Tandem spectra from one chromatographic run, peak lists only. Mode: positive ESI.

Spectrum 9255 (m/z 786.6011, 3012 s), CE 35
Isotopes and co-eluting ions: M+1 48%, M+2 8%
strong (>30%): 504.4206 519.8980 522.3277 751.2087 768.4032
medium (5-30%): 367.3156 388.4129 403.9983 445.2783 450.1490 463.1360 507.9606 509.6790 517.4875 523.5013 524.4619 530.5587 533.9853 535.4659 561.0381 576.4252 599.0773 601.2426 603.2548 644.2890 645.3242 654.5687 661.9568 687.3333 697.9421 715.2473 728.4078 742.4207

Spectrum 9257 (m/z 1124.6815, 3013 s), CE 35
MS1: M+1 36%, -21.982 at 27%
strong (>30%): 1065.5188 1066.5331
medium (5-30%): 994.5261 995.5239 1038.5631 1067.5695 1105.5397 1106.5565
weak (<5%): 863.4485 864.5179 1037.5208 1062.6045 1096.4779

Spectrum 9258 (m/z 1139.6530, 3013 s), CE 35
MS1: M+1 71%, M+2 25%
strong (>30%): 1081.5190 1121.4875
medium (5-30%): 1010.5562 1082.4885
weak (<5%): 914.3622 1053.4955 1111.4760 1122.6260

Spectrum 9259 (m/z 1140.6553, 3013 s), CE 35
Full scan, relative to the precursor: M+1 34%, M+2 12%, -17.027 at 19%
strong (>30%): 1081.6797 1082.5430 1122.5449
medium (5-30%): 1054.5483 1083.4929 1121.4922
weak (<5%): 880.3741 1010.4175 1011.4678 1053.4011 1112.6221 1123.5192

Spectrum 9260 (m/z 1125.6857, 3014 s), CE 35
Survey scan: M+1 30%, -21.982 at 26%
strong (>30%): 1066.6683 1067.5554
medium (5-30%): 995.6152 996.6501 1038.6285 1039.6182 1065.9258 1106.5505 1107.5880
weak (<5%): 864.3781 865.3807 899.5479 950.5420 1063.6603 1068.5240 1096.5334 1097.5363

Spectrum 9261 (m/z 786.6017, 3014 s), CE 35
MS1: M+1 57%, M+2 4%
strong (>30%): 407.3104 504.4343 506.0479 521.8182 522.4278 548.3034 645.3299
medium (5-30%): 264.1148 352.2790 387.0772 463.0458 495.5651 503.6865 575.2531 581.0899 585.4097 594.0908 599.3697 602.2109 603.6738 611.4590 613.7194 630.5652 644.1582 654.5515 655.5792 660.4255 673.4178 729.3369 768.5620

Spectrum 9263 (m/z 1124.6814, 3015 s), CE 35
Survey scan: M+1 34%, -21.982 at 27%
strong (>30%): 1065.6699 1066.5597
medium (5-30%): 995.5327 1038.6001 1067.5825 1105.5092 1106.5194
weak (<5%): 864.4564 949.4917 994.5459 1037.4944 1096.5425

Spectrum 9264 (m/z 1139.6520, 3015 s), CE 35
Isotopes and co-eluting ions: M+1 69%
strong (>30%): 1081.4713 1121.5328
medium (5-30%): 1082.5170
weak (<5%): 1010.4353 1053.4974 1122.6249

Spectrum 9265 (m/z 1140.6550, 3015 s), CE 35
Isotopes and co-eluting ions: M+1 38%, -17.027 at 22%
strong (>30%): 1081.5548 1082.4995 1122.5112
medium (5-30%): 1121.5376
weak (<5%): 1010.4778 1011.5024 1053.5312 1054.5474 1083.5433 1112.5872

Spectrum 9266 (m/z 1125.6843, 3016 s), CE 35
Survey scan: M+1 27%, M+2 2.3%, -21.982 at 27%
strong (>30%): 1066.7762 1067.6257
medium (5-30%): 995.5813 996.5806 1039.5978 1066.0304 1068.5969 1106.7371 1107.6277
weak (<5%): 864.4139 865.4990 900.4794 1038.5894 1063.6257 1096.5565 1097.5621

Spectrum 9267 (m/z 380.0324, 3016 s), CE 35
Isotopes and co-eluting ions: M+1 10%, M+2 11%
strong (>30%): 311.9262
medium (5-30%): 309.9795 311.1526

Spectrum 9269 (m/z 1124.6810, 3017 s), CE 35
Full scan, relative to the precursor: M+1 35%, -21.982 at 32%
strong (>30%): 1066.5532
medium (5-30%): 995.5771 1038.5217 1065.5059 1067.6924 1106.5532
weak (<5%): 864.4426 949.5491 994.7683 1096.5654 1105.4976 1107.4808

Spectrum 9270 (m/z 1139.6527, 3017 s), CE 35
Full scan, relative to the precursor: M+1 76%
strong (>30%): 1081.4709 1121.5186
medium (5-30%): 1010.4722 1082.5176
weak (<5%): 1053.5259 1111.5701 1122.5488

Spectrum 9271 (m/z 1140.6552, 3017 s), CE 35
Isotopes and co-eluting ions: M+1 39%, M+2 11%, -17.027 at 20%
strong (>30%): 1081.5352 1082.5017 1122.5035
medium (5-30%): 1054.5400 1121.4830
weak (<5%): 1010.4456 1011.4950 1053.5452 1083.5640 1112.5283

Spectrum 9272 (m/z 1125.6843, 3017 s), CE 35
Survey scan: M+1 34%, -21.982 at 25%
strong (>30%): 1066.7123 1067.6072 1107.5839
medium (5-30%): 995.6865 996.5834 1038.9839 1039.6917 1065.9834 1106.5518
weak (<5%): 864.4749 865.4755 899.3435 949.6155 950.6067 1063.7131 1068.5305 1097.5873 1108.6572

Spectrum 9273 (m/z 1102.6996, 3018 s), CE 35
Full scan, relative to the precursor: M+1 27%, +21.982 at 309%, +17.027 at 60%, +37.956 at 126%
strong (>30%): 648.3317 665.2340 666.3141 1084.6282
medium (5-30%): 339.1674 340.2184 357.2721 391.2894 485.3445 486.2285 607.2621 608.3785 647.2161 892.1935 893.2460 971.2958 1043.5654 1044.4337 1083.9174
weak (<5%): 372.2639 487.1823 496.4342 497.3854 504.2688 505.2935 536.3549 598.4137 599.1691 633.2456 746.3043 833.8895 860.3746 875.3674 876.3983 989.4562 1074.3770

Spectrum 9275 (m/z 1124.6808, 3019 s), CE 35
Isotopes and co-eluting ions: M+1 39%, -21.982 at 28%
strong (>30%): 1066.5865
medium (5-30%): 995.5723 1038.5892 1065.6893 1067.6592 1105.9852 1106.6538
weak (<5%): 864.4213 949.5994 994.5293 1096.4918 1107.6740

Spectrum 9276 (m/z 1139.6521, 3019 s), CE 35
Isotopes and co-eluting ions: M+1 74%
strong (>30%): 1081.5016 1121.5253
medium (5-30%): 1010.4165 1082.5924
weak (<5%): 1053.5793 1111.5988 1122.5129

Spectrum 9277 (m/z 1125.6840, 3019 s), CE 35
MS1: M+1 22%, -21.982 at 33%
strong (>30%): 1066.6387 1067.5537
medium (5-30%): 995.6307 996.5911 1039.7163 1065.8430 1106.5681 1107.6018
weak (<5%): 864.5171 865.4723 899.6174 949.7601 994.9846 1038.6453 1068.6205 1096.5096 1097.5798

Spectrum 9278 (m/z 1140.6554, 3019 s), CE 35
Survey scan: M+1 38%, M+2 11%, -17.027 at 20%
strong (>30%): 1081.5820 1082.5059 1122.5321
medium (5-30%): 1121.5150
weak (<5%): 1010.4464 1011.5936 1053.6068 1054.5132 1083.5508 1112.5437 1123.5771

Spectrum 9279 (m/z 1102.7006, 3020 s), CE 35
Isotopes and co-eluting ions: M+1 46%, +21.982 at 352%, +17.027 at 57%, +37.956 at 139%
strong (>30%): 665.2043 666.1935 1084.5176
medium (5-30%): 339.2296 485.2494 486.2127 487.2689 504.1494 607.1404 608.3333 633.2902 647.2216 648.2371 892.2612 893.3340 1043.3446 1044.4851
weak (<5%): 356.8796 391.3263 392.1576 496.3672 514.1921 514.9341 536.0820 537.2482 599.4070 632.2625 745.3436 746.2838 859.2715 860.4241 874.7286 971.4106 989.5696 1074.4294 1083.7129

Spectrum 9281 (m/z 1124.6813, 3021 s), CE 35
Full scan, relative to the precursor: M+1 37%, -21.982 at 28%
strong (>30%): 1065.4818 1066.5327
medium (5-30%): 994.6068 995.5594 1038.5994 1067.4961 1105.5563 1106.5503
weak (<5%): 863.3954 864.4354 1037.5228 1062.6377 1095.5044 1096.5281

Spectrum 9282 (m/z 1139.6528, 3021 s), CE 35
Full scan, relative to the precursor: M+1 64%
strong (>30%): 1081.4619 1121.5037
medium (5-30%): 1082.5093
weak (<5%): 1010.4401 1053.5256 1122.6133

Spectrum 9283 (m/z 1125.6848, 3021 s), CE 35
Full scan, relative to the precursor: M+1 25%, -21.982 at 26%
strong (>30%): 1066.6392 1067.5605
medium (5-30%): 996.4839 1039.5889 1065.7673 1106.5383 1107.5719
weak (<5%): 864.4310 865.4187 950.6265 995.5718 1038.7393 1068.6691 1097.6561 1108.5535

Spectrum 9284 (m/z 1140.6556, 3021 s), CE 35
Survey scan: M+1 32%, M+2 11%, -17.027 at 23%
strong (>30%): 1081.4860 1082.4901 1122.5421
medium (5-30%): 1083.4485 1121.5686
weak (<5%): 1010.4104 1011.5354 1053.5237 1054.5613 1112.6003 1123.5179

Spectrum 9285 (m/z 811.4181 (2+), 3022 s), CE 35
strong (>30%): 666.1365 680.1440 736.6606
medium (5-30%): 666.8816 680.9120 722.6956 737.4903 788.3028 793.9949 1065.3162 1066.3402 1164.4846 1165.4395 1221.4498 1222.5295
weak (<5%): 308.1996 439.1580 679.5218 723.5991 727.7064 728.4256 789.0637 793.2552 994.3885 995.4568 1067.4907 1166.5046 1223.5375 1359.6913

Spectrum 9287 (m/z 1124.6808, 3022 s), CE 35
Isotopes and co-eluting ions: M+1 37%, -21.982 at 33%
strong (>30%): 1065.4915 1066.5573
medium (5-30%): 994.7170 995.5637 1037.5355 1038.5990 1067.5454 1105.5366 1106.5266
weak (<5%): 863.4027 864.5166 948.5676 1095.5442 1096.5519

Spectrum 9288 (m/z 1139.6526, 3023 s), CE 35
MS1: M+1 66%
strong (>30%): 1081.5239 1121.5365
medium (5-30%): 1053.5557 1082.5670
weak (<5%): 1010.4211 1111.5435 1122.6265

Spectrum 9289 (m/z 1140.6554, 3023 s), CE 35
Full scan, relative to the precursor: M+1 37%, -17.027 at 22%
strong (>30%): 1081.4854 1082.4751 1122.5090
medium (5-30%): 1011.4719 1083.4609 1121.5513
weak (<5%): 1010.4954 1053.5273 1054.4922 1112.5659 1123.5184

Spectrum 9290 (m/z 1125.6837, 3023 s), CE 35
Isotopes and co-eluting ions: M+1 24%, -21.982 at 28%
strong (>30%): 1066.8632 1067.5972
medium (5-30%): 995.6335 996.5354 1039.5660 1066.0159 1068.6440 1106.7777 1107.6169
weak (<5%): 864.4506 865.4025 950.6487 1038.4326 1063.6833 1097.5720 1108.5896

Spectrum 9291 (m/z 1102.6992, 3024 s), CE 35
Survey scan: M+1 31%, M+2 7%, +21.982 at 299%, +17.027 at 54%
strong (>30%): 665.2117 666.2514 1084.5627
medium (5-30%): 339.1752 485.2958 486.2568 487.3406 497.9955 607.3040 608.3645 647.3632 648.3810 892.2618 893.3584 971.3387 1043.5350 1044.4329 1083.8949
weak (<5%): 372.3087 391.2575 392.2332 496.7334 504.3354 505.2530 536.1129 598.4014 632.3781 633.2637 638.4122 713.4517 834.3688 835.2428 860.1543 874.4563 989.1210 1074.4253

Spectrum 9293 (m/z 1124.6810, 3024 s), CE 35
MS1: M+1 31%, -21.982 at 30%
strong (>30%): 1065.7449 1066.6074
medium (5-30%): 995.5411 1038.5582 1067.6301 1105.5916 1106.5461
weak (<5%): 863.4558 864.3977 994.4669 1062.6891 1096.5985 1107.5864

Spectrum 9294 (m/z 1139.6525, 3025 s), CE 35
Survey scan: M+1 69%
strong (>30%): 1081.5034 1121.5107
medium (5-30%): 1053.5077 1082.4724
weak (<5%): 1010.4423 1111.5739 1122.5635

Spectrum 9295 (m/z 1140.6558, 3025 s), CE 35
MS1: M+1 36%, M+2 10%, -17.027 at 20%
strong (>30%): 1081.6943 1082.5159 1122.5225
medium (5-30%): 1011.4578 1054.5265 1083.5955 1121.5681
weak (<5%): 915.4261 1010.5951 1112.5055 1123.5981

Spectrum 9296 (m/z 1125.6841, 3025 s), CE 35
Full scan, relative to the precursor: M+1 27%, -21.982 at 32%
strong (>30%): 1066.6448 1067.5459 1107.5667
medium (5-30%): 995.6196 996.5713 1038.6401 1039.6028 1065.9648 1106.5706
weak (<5%): 864.4969 865.5306 882.4557 949.6320 1068.4788 1096.5486 1097.6025

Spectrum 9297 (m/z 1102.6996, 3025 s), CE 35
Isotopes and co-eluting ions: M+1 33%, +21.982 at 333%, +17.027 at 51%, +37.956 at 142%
strong (>30%): 648.3522 665.2039 666.2753 1044.2756 1084.4503
medium (5-30%): 339.1341 485.2426 486.2685 487.3044 497.3071 504.3224 514.2555 607.2003 608.2583 633.3087 647.2945 713.0443 874.4486 892.3707 893.3018 971.3934 989.0787
weak (<5%): 309.1685 340.2466 391.2188 392.1891 496.2370 505.2716 515.2579 537.1212 620.4189 746.2586 778.1681 835.2881 891.7024 970.4137

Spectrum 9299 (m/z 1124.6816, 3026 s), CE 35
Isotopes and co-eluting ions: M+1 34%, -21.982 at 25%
strong (>30%): 1066.5461
medium (5-30%): 995.4934 1038.6292 1065.6577 1067.5811 1106.5747
weak (<5%): 863.4976 864.4243 994.5327 1062.5676 1096.5642 1105.6729 1107.5884

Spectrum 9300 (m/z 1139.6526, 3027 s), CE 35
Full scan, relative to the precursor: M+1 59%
strong (>30%): 1081.5048 1121.4692
medium (5-30%): 1082.5801
weak (<5%): 1010.4448 1053.5253 1111.4773 1122.5521

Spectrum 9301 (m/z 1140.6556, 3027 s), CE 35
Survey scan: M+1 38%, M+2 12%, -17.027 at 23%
strong (>30%): 1081.5426 1082.5063 1122.5178
medium (5-30%): 1054.5205 1083.6011 1121.5292
weak (<5%): 1010.5507 1011.5586 1053.4979 1111.4767 1112.6124 1123.4369

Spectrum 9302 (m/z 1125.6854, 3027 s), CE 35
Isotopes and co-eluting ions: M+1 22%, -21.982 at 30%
strong (>30%): 1066.5261 1067.5413
medium (5-30%): 995.6479 996.5330 1039.5741 1106.5571 1107.5837
weak (<5%): 865.4110 950.5741 1038.6471 1063.6450 1068.6392 1097.5374

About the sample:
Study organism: Spinacia oleracea
MS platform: LTQ-FT (Thermo Fisher Scientific)
Sample: cultivar: Nihon; tissue: leaf; organism: Spinacia oleracea; treatment: UV cut film
